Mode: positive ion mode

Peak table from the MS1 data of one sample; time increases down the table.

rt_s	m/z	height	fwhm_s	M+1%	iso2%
230	872.227	1.6e4	2	-	-
230	255.942	1.3e4	10	-	-
230	871.724	7.8e3	2	83	-
230	844.054	7.1e3	2	-	-
230	430.330	4.8e3	2	-	-
230	257.975	4.5e3	4	-	-
230	886.475	7.5e3	2	149	-
230	807.441	6.0e3	2	-	-
230	674.849	5.3e3	2	-	-
230	315.179	4.7e3	2	-	-
230	893.494	4.6e3	5	-	-
230	815.236	4.6e3	3	-	-
231	732.550	4.8e3	13	-	-
231	361.199	8.0e3	3	-	-
231	398.760	5.6e3	23	48	-
232	255.945	1.2e4	4	-	-
233	758.567	1.5e4	30	47	-
233	805.429	6.3e3	2	-	-
233	614.062	5.0e3	2	-	-
234	853.460	1.2e4	2	-	-
234	852.792	9.2e3	2	64	-
234	649.839	5.4e3	2	-	-
234	649.582	6.2e3	2	49	-
234	759.577	5.4e3	3	-	-
234	412.778	4.6e3	26	56	-
234	257.975	4.5e3	7	-	-
234	478.329	4.7e3	23	-	-
235	786.598	1.4e4	24	42	-
235	272.933	8.2e3	24	-	-
235	784.581	8.2e3	22	-	-
236	399.770	7.9e3	26	47	-
236	255.942	1.2e4	8	-	-
236	780.549	5.7e3	20	-	-
236	810.592	4.8e3	2	-	-
236	679.696	4.8e3	3	105	-
237	703.567	4.6e3	2	-	-
237	760.584	2.2e4	25	-	-
237	808.584	6.8e3	4	-	-
238	787.607	7.1e3	6	-	-
239	757.408	1.9e4	3	-	-
239	841.511	1.5e4	3	-	-
239	782.564	1.2e4	21	-	-
239	940.169	9.9e3	2	-	-
239	946.688	4.9e3	4	-	-
239	890.890	1.5e4	5	-	-
239	940.300	8.8e3	3	-	-
239	810.594	6.2e3	2	-	-
240	940.367	1.1e4	3	-	-
240	783.580	6.6e3	8	-	-
240	237.002	5.9e3	6	-	-
240	787.597	6.3e3	1	-	-
240	658.793	9.3e3	2	-	-
241	241.978	2.8e4	2	-	-
241	229.142	4.6e3	8	-	-
241	881.475	1.2e4	2	-	-
241	272.936	7.6e3	4	-	-
242	759.569	5.0e3	2	-	-
242	729.390	4.9e3	2	-	-
242	882.362	9.2e3	3	-	-
243	810.607	5.9e3	5	-	-
244	787.609	5.5e3	7	-	-
244	757.512	7.8e3	3	-	-
244	760.579	1.7e4	9	-	-
244	722.343	6.0e3	3	-	-
244	784.580	4.5e3	9	64	-
245	832.590	5.2e3	6	-	-
245	829.739	5.4e3	3	-	-
246	781.557	5.0e3	3	-	-
246	427.265	5.5e3	3	-	-
248	296.117	1.0e4	3	-	-
248	882.579	4.8e3	3	-	-
248	255.945	1.1e4	4	-	-
248	299.109	8.4e3	3	-	-
249	810.598	5.5e3	5	72	-
250	375.234	6.2e3	2	-	-
250	757.405	4.6e3	3	-	-
252	213.146	7.7e3	3	-	-
253	357.137	6.0e3	4	-	-
253	471.183	2.9e4	2	23	-
253	487.152	4.5e3	2	-	-
254	226.178	5.6e3	2	-	-
255	255.942	1.1e4	4	-	-
256	247.244	2.1e4	3	-	-
256	929.228	6.6e3	2	-	-
256	479.142	3.4e4	3	18	109
256	439.161	6.3e3	3	-	-
256	470.132	5.7e3	2	-	-
256	928.948	5.3e3	2	-	-
257	202.215	1.2e4	2	-	-
257	758.563	5.9e3	19	-	-
257	290.074	1.1e4	4	-	-
257	232.927	7.9e3	18	-	-
257	292.073	5.4e3	4	-	-
258	808.579	5.1e3	3	-	-
259	255.942	1.2e4	3	-	-
259	353.231	8.2e3	3	-	-
259	369.192	5.4e3	3	-	-
259	185.111	6.0e3	6	-	-
261	199.183	1.3e4	3	-	-
261	231.910	6.6e3	3	-	-
261	126.991	5.2e3	19	-	-
261	236.999	6.8e3	22	-	-
262	322.192	2.6e4	2	19	-
263	252.636	2.2e4	2	29	-
263	504.262	1.4e4	2	-	-
263	761.589	5.6e3	11	-	-
263	430.295	3.1e4	2	27	-
263	488.294	1.2e4	2	-	-
263	414.298	8.6e3	3	-	-
264	255.942	1.1e4	2	-	-
264	760.581	9.1e3	13	-	-
264	246.151	7.9e3	4	-	-
265	216.098	5.4e3	2	-	-
266	210.183	4.9e3	2	-	-
267	272.933	8.8e3	9	-	-
267	129.979	4.9e3	234	-	-
270	177.951	5.7e3	37	-	-
270	657.235	4.5e3	11	34	-
271	188.918	1.7e4	2	-	-
271	316.050	1.6e4	2	-	-
271	318.877	1.5e4	3	-	-
271	255.945	1.3e4	13	-	-
271	90.526	4.6e3	131	-	-
272	786.592	5.1e3	8	-	-
272	181.122	5.6e3	2	-	-
274	140.998	1.0e4	4	-	-
274	557.218	9.6e3	3	28	-
274	272.936	8.5e3	3	-	-
276	287.170	8.3e3	3	-	-
277	139.017	6.7e3	104	-	-
277	126.990	5.6e3	15	-	-
277	367.137	7.2e3	3	-	-
277	218.151	6.4e3	79	-	-
278	255.942	1.2e4	7	-	-
278	758.566	4.6e3	9	-	-
278	290.941	4.5e3	6	-	-
278	250.177	1.7e4	7	15	-
278	165.046	7.3e3	13	-	-
280	301.073	5.8e3	51	-	-
282	271.188	1.4e4	3	14	-
283	786.598	5.4e3	15	-	-
283	223.063	4.6e3	2	-	-
284	292.153	2.1e4	2	-	-
284	236.999	7.0e3	16	-	-
285	156.041	1.2e4	261	-	-
285	167.549	4.6e3	96	-	-
286	359.289	5.6e3	2	-	-
286	144.983	4.5e3	5	-	-
287	165.046	7.5e3	20	21	-
288	218.148	6.0e3	3	-	-
288	237.002	6.3e3	1	-	-
288	126.991	5.9e3	15	-	-
289	255.945	1.4e4	12	-	-
289	786.595	5.5e3	17	38	-
290	355.262	1.1e4	3	-	-
290	353.157	8.4e3	3	-	-
290	236.999	6.6e3	3	-	-
290	373.272	4.5e3	3	-	-
290	290.945	4.6e3	53	-	-
291	208.943	8.2e3	159	-	-
291	231.907	8.3e3	51	-	-
292	309.129	2.2e4	3	16	-
292	365.276	1.0e4	3	20	-
292	240.232	6.9e3	3	-	-
292	343.293	5.8e3	3	-	-
293	126.994	5.7e3	5	-	-
293	177.951	5.5e3	4	-	-
293	272.933	9.7e3	24	-	-
294	288.291	5.9e3	2	-	-
294	347.199	5.7e3	2	-	-
294	236.999	6.6e3	6	-	-
294	299.183	3.4e4	3	14	-
294	253.642	5.6e3	2	-	-
294	488.267	1.9e4	3	27	-
294	472.300	1.8e4	3	-	-
294	244.638	1.2e4	3	32	-
294	432.309	1.1e4	3	31	-
294	235.633	5.0e3	3	-	-
295	265.153	6.1e3	2	41	-
295	239.969	8.6e3	2	-	-
296	130.967	3.2e4	87	-	-
296	255.942	1.3e4	3	-	-
296	82.014	8.1e3	245	-	-
297	237.002	6.0e3	4	-	-
297	177.953	5.5e3	3	-	-
298	616.430	1.6e4	3	-	-
298	614.179	1.5e4	4	40	-
298	344.219	8.4e3	3	-	-
298	700.126	7.0e3	3	41	-
298	357.082	5.7e3	2	53	-
298	684.159	5.7e3	3	45	-
298	288.287	1.2e4	3	-	-
298	348.078	6.0e3	4	38	-
299	385.304	6.6e3	2	-	-
299	336.570	4.5e3	4	-	-
299	245.077	7.4e3	3	-	-
299	255.945	1.5e4	4	-	-
300	126.992	6.0e3	11	-	-
301	316.053	1.7e4	1	-	-
301	318.873	1.4e4	2	-	-
301	188.917	1.3e4	2	-	-
301	101.950	1.2e4	81	-	-
301	231.907	1.1e4	49	-	-
301	192.940	6.5e3	2	-	-
301	77.037	5.4e3	2	-	-
301	414.299	1.9e4	3	27	-
301	272.257	1.2e4	2	-	-
301	254.246	8.1e3	3	-	-
302	236.999	6.6e3	8	-	-
302	255.942	1.3e4	9	-	-
302	147.035	5.7e3	90	-	-
303	177.952	5.3e3	60	-	-
303	255.945	1.4e4	3	-	-
303	185.114	8.4e3	100	-	-
304	158.961	1.2e4	165	-	-
305	443.231	5.5e3	3	31	-
306	244.264	5.3e3	2	-	-
306	134.117	6.4e3	181	-	-
306	537.204	2.3e4	3	22	9
306	535.203	2.0e4	3	24	-
306	318.104	1.3e4	3	-	-
308	254.246	2.8e4	2	17	-
309	214.252	1.5e4	3	-	-
309	255.945	1.3e4	4	-	-
310	475.240	8.7e3	3	-	-
310	329.003	4.5e3	3	-	-
310	350.986	7.3e3	4	-	-
310	348.989	7.8e3	4	-	-
311	256.299	7.9e3	3	-	-
311	255.942	1.4e4	2	-	-
311	282.907	4.5e3	4	-	-
312	388.304	4.9e3	3	28	-
312	288.287	5.0e3	3	-	-
312	272.933	9.8e3	40	-	-
312	228.267	7.3e3	3	-	-
313	230.246	3.5e4	3	15	-
313	165.044	6.0e3	3	-	-
313	126.992	6.2e3	18	-	-
313	184.002	1.5e4	243	-	-
313	255.945	1.3e4	2	-	-
313	344.280	4.7e3	1	-	-
314	110.008	1.9e4	120	-	-
315	237.002	5.5e3	3	-	-
316	239.966	9.9e3	71	23	-
317	165.046	6.8e3	65	-	-
317	839.461	6.4e3	3	-	-
317	839.663	5.7e3	3	-	-
317	847.052	4.9e3	2	-	-
317	839.267	4.6e3	4	-	-
317	839.256	5.9e3	3	-	-
318	218.148	5.2e3	5	-	-
319	320.253	4.7e3	3	-	-
319	174.127	2.2e4	3	14	-
319	298.272	7.9e3	2	-	-
320	215.092	6.1e3	21	-	-
320	324.235	2.3e4	3	-	-
320	282.903	4.5e3	8	-	-
321	399.770	4.5e3	60	50	-
321	168.029	5.8e3	3	-	-
321	236.999	5.8e3	6	-	-
321	218.151	5.8e3	18	-	-
323	282.907	4.7e3	4	-	-
324	358.294	1.1e4	3	-	-
324	229.139	4.5e3	3	-	-
324	437.194	2.3e4	4	26	4
324	453.169	7.8e3	5	27	-
325	415.208	8.0e3	3	25	-
326	429.368	2.5e4	2	26	-
326	346.197	1.9e4	3	20	-
326	255.942	1.2e4	4	-	-
326	229.139	5.1e3	2	-	-
327	159.076	1.2e4	3	-	-
327	325.137	1.2e4	3	20	-
327	482.322	8.7e3	3	25	-
327	230.119	7.5e3	3	-	-
327	459.632	7.3e3	2	-	-
327	325.142	1.1e4	2	-	-
327	482.317	8.0e3	2	-	-
327	521.213	6.9e3	3	33	-
328	307.127	9.7e3	3	-	-
328	288.200	6.4e3	4	-	-
329	337.233	5.9e3	6	21	-
330	468.307	7.9e3	3	29	-
330	293.208	7.1e3	6	19	-
330	457.228	1.1e4	3	26	-
331	298.039	3.4e4	1	-	-
331	362.885	2.7e4	2	-	-
331	88.950	1.9e4	1	-	-
331	188.918	1.5e4	1	-	-
331	318.876	1.3e4	2	-	-
331	100.110	6.5e3	1	-	-
331	77.037	6.2e3	1	-	-
331	192.940	6.0e3	1	-	-
331	81.521	2.9e4	115	-	-
331	167.012	2.0e4	128	-	-
331	539.207	1.2e4	3	-	-
331	258.278	6.9e3	3	-	-
331	126.102	5.9e3	102	-	-
331	126.990	5.9e3	37	-	-
332	459.379	7.1e3	3	30	-
333	272.200	1.8e4	3	19	-
333	256.168	5.4e3	3	-	-
334	786.596	5.9e3	33	45	-
334	288.197	8.0e3	2	15	-
334	758.565	4.5e3	20	-	-
335	282.907	4.8e3	3	-	-
335	455.382	1.0e4	3	31	-
335	73.532	5.3e3	128	-	-
335	126.993	5.6e3	3	-	-
336	426.259	6.7e3	3	20	-
336	168.024	4.7e3	42	-	-
336	225.911	4.6e3	21	-	-
337	382.313	1.5e4	3	22	-
337	355.286	1.5e4	3	-	-
337	175.132	8.3e3	3	-	-
337	382.317	1.5e4	3	22	-
337	490.286	7.5e3	3	-	-
337	282.281	6.2e3	2	-	-
337	236.999	5.8e3	14	-	-
337	104.107	2.6e4	6	5	-
337	253.633	2.3e4	3	23	-
337	552.258	5.4e3	3	31	-
338	490.292	8.2e3	3	-	-
339	264.201	6.6e3	3	-	-
339	167.549	4.8e3	46	-	-
339	218.151	4.8e3	2	-	-
339	350.253	5.2e3	8	30	-
340	518.327	3.2e4	2	25	-
340	255.942	1.2e4	2	-	-
340	218.148	4.7e3	5	-	-
340	278.638	8.9e3	3	-	-
341	228.267	3.7e4	3	15	-
341	542.322	8.9e3	3	29	-
341	266.641	5.9e3	5	-	-
342	255.945	1.2e4	2	-	-
342	384.239	6.7e3	3	-	-
342	282.583	1.6e4	2	-	-
343	264.268	1.7e4	3	-	-
343	239.966	9.7e3	8	23	-
343	306.298	4.5e3	3	-	-
343	252.269	1.9e4	3	22	-
343	255.942	1.3e4	3	-	-
344	149.059	9.9e3	3	-	-
346	255.945	1.2e4	4	-	-
346	242.282	1.1e4	4	-	-
346	374.320	6.4e3	4	-	-
346	452.274	2.5e4	4	23	-
346	410.266	8.5e3	3	25	14
346	447.184	4.6e3	3	-	-
347	452.278	2.7e4	3	21	-
347	325.202	8.5e3	4	25	-
348	578.275	1.1e4	9	-	-
348	516.305	1.9e4	9	22	-
348	494.549	7.9e3	4	-	-
348	258.650	6.0e3	4	21	-
348	304.300	2.5e4	3	21	-
348	258.278	1.2e4	3	-	-
348	308.618	6.4e3	4	43	-
348	134.117	6.2e3	54	-	-
348	275.644	4.6e3	3	-	-
349	255.942	1.2e4	3	-	-
349	229.139	4.6e3	8	-	-
349	255.193	2.7e4	3	-	-
349	502.292	1.9e4	8	27	11
349	231.907	9.4e3	21	-	-
349	482.323	8.6e3	4	34	-
350	256.299	7.6e3	3	-	-
350	277.236	7.6e3	3	-	-
350	322.294	6.6e3	3	-	-
351	272.936	7.5e3	3	-	-
351	343.245	2.7e4	3	18	-
351	284.295	2.5e4	3	18	-
351	511.159	1.6e4	3	-	-
351	325.197	1.1e4	3	21	11
351	527.130	8.8e3	4	29	13
351	265.216	6.4e3	3	-	-
351	165.049	4.9e3	3	-	-
352	321.262	1.7e4	3	-	-
352	511.154	1.5e4	4	26	6
352	330.298	5.8e3	3	23	-
352	308.613	4.8e3	3	-	-
352	285.297	4.7e3	2	-	-
352	415.353	1.2e4	3	25	-
352	125.083	4.7e3	7	-	-
353	478.293	2.2e4	3	24	6
353	761.578	5.0e3	3	-	-
353	473.195	4.6e3	3	-	-
353	337.273	1.1e4	4	27	-
353	479.292	5.9e3	3	24	-
353	218.151	4.7e3	17	-	-
354	361.273	7.2e3	8	33	-
354	296.294	5.5e3	3	-	-
354	605.548	5.0e3	29	-	-
354	319.194	6.3e3	3	20	-
354	542.319	2.3e4	3	28	-
354	604.291	1.1e4	3	32	-
354	568.337	8.1e3	3	-	-
354	271.660	6.7e3	3	47	-
354	520.570	6.2e3	3	-	-
354	240.099	6.2e3	3	-	-
